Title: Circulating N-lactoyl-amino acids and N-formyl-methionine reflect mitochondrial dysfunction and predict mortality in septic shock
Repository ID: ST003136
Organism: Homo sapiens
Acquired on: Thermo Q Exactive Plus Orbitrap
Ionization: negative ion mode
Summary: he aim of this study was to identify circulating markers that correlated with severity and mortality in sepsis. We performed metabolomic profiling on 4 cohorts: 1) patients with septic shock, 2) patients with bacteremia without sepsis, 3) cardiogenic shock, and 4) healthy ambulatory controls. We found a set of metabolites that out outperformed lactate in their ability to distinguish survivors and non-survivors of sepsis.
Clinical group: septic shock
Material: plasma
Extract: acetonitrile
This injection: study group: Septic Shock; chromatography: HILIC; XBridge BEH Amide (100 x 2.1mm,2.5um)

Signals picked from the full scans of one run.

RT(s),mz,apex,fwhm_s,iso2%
87,269.212,1.4e6,9,-
87,224.062,1.1e6,5,-
87,293.213,8.3e5,5,-
87,300.263,3.8e5,5,-
87,296.231,3.2e5,5,-
87,175.982,3.1e5,6,-
87,126.017,3.0e5,7,-
87,519.086,2.6e5,5,-
87,108.046,2.5e5,8,-
87,524.126,2.2e5,5,-
88,107.038,1.5e6,8,-
88,164.035,1.4e6,8,-
88,115.040,1.3e6,8,-
88,274.039,8.5e5,5,-
88,491.044,7.9e5,5,-
88,96.960,7.5e5,5,-
88,206.997,7.1e5,7,-
88,316.739,6.6e5,5,-
88,394.018,5.4e5,7,-
88,267.197,4.8e5,9,-
88,372.113,4.7e5,5,-
88,218.997,4.6e5,6,-
88,258.044,4.4e5,7,-
88,261.008,4.1e5,6,-
88,201.023,4.0e5,7,-
88,231.928,3.7e5,7,-
88,185.155,3.7e5,6,-
88,94.030,3.2e5,6,-
88,892.606,3.0e5,6,-
88,852.612,2.7e5,6,-
88,123.032,2.5e5,5,-
88,124.040,2.1e5,5,-
88,459.018,2.1e5,5,-
88,237.125,2.1e5,7,-
88,122.024,2.1e5,5,-
88,242.013,1.9e5,6,-
88,283.228,1.7e5,6,-
88,233.006,1.6e5,6,-
88,81.953,1.2e5,7,-
88,273.985,1.1e5,6,-
90,592.222,1.5e6,3,-
90,219.027,1.4e6,7,-
90,344.107,8.0e5,7,-
90,260.994,4.0e5,7,-
90,245.094,3.9e5,5,-
90,174.990,3.1e5,7,-
90,142.051,2.7e5,7,-
90,79.956,2.3e5,7,-
90,145.027,2.2e5,6,-
90,225.113,1.9e5,7,-
90,215.010,1.7e5,16,-
90,136.017,1.5e5,8,-
90,175.038,1.2e5,5,-
90,150.048,1.2e5,7,-
90,99.020,1.0e5,22,-
91,868.607,1.6e6,6,20
91,241.181,1.2e6,10,-
91,864.576,9.7e5,7,-
91,866.592,9.1e5,6,-
91,183.139,8.9e5,8,-
91,331.192,8.2e5,6,-
91,404.208,7.5e5,7,-
91,165.043,7.0e5,7,-
91,181.124,5.8e5,9,-
91,557.246,5.2e5,6,-
91,376.098,5.0e5,6,-
91,236.105,4.6e5,6,-
91,162.020,2.9e5,7,-
91,258.986,2.9e5,7,-
91,182.991,2.9e5,8,-
91,573.241,2.8e5,5,-
91,228.125,2.6e5,7,-
91,187.098,2.5e5,6,-
91,329.176,2.4e5,6,-
91,223.109,1.9e5,6,-
91,86.025,1.9e5,110,-
91,99.009,1.9e5,14,-
91,220.147,1.4e5,5,-
91,309.171,1.4e5,5,-
91,312.823,1.3e5,13,-
91,410.049,1.3e5,8,-
91,361.203,1.1e5,9,-
91,118.030,1.1e5,7,-
91,134.025,1.0e5,8,-
92,233.030,1.7e6,6,-
92,193.123,1.6e6,7,-
92,137.024,1.4e6,8,-
92,180.067,1.2e6,7,-
92,239.165,1.0e6,8,-
92,318.042,8.8e5,7,-
92,129.019,7.7e5,6,-
92,344.071,5.0e5,6,-
92,419.208,4.9e5,6,-
92,838.561,3.8e5,7,-
92,216.015,3.4e5,8,-
92,173.009,2.8e5,6,-
92,173.072,2.8e5,7,-
92,278.013,2.4e5,7,-
92,329.153,2.0e5,5,-
92,151.053,1.8e5,7,-
92,200.039,1.6e5,5,-
92,222.992,1.3e5,6,-
92,249.038,1.3e5,9,-
92,135.056,8.5e4,15,-
93,844.607,1.1e6,8,18
93,359.081,6.4e5,6,-
93,225.991,5.6e5,6,-
93,191.002,5.3e5,6,-
93,823.561,4.3e5,7,-
93,152.986,3.7e5,8,-
93,987.575,3.5e5,6,-
93,762.508,3.4e5,6,-
93,814.561,3.3e5,6,-
93,766.540,3.3e5,6,-
93,215.997,3.2e5,8,-
93,825.578,2.9e5,7,-
93,208.986,2.8e5,5,-
93,408.239,2.6e5,5,-
93,149.048,2.3e5,5,-
93,90.734,2.2e5,6,-
93,171.012,2.0e5,5,-
93,147.118,1.9e5,6,-
93,246.044,1.8e5,7,-
93,177.982,1.3e5,5,-
93,90.845,1.2e5,5,-
93,489.323,9.2e4,5,-
93,284.050,8.1e4,9,-
94,445.164,1.4e6,6,34
94,425.255,1.4e6,6,-
94,279.614,1.2e6,6,-
94,799.561,1.1e6,7,28
94,256.971,9.6e5,6,-
94,429.301,7.4e5,5,-
94,218.013,4.7e5,9,-
94,180.103,3.9e5,5,-
94,258.008,3.6e5,7,-
94,195.034,3.6e5,6,-
94,185.996,3.5e5,5,-
94,114.092,3.2e5,6,-
94,258.968,2.9e5,5,-
94,790.564,2.7e5,6,-
94,742.542,2.6e5,9,-
94,827.594,2.0e5,9,-
94,187.994,1.4e5,7,-
94,236.002,1.3e5,7,-
94,202.145,1.0e5,5,-
95,167.035,1.4e6,6,-
95,445.190,1.2e6,6,-
95,155.108,1.2e6,7,-
95,244.970,1.1e6,6,-
95,148.973,7.7e5,5,-
95,156.067,6.1e5,6,-
95,183.066,6.0e5,5,-
95,194.046,5.8e5,5,-
95,201.982,5.1e5,6,-
95,449.195,3.5e5,5,-
95,296.000,3.3e5,5,-
95,191.108,3.1e5,8,-
95,171.043,2.8e5,6,-
95,155.071,2.6e5,8,-
95,313.239,2.3e5,7,-
95,122.025,2.3e5,9,-
95,145.014,2.1e5,8,-
95,304.992,1.7e5,5,-
95,246.075,1.6e5,6,-
95,217.989,1.4e5,5,-
95,440.060,1.3e5,5,-
95,160.040,8.7e4,15,-
95,123.902,7.3e4,27,-
96,185.118,1.4e6,5,-
96,282.125,1.1e6,3,-
96,262.046,1.1e6,5,-
96,885.551,9.9e5,3,-
96,199.098,9.3e5,5,-
96,197.997,9.3e5,5,-
96,98.025,7.6e5,7,-
96,211.134,7.2e5,5,-
96,243.197,6.9e5,5,-
96,101.025,6.8e5,8,-
96,253.145,6.4e5,3,-
96,315.254,5.6e5,5,-
96,224.971,5.4e5,8,-
96,360.103,4.7e5,3,-
96,221.082,4.5e5,6,-
96,127.999,4.5e5,6,-
96,121.102,4.4e5,5,-
96,443.175,4.2e5,7,-
96,183.103,4.0e5,3,-
96,113.007,3.8e5,5,-
96,163.077,3.7e5,9,-
96,163.040,3.7e5,3,-
96,280.622,3.6e5,5,-
96,159.030,3.6e5,9,-
96,368.073,3.4e5,5,-
96,293.140,3.3e5,5,-
96,287.090,2.9e5,5,-
96,861.551,2.7e5,5,-
96,172.134,2.5e5,6,-
96,327.218,2.4e5,3,-
96,278.041,2.3e5,5,-
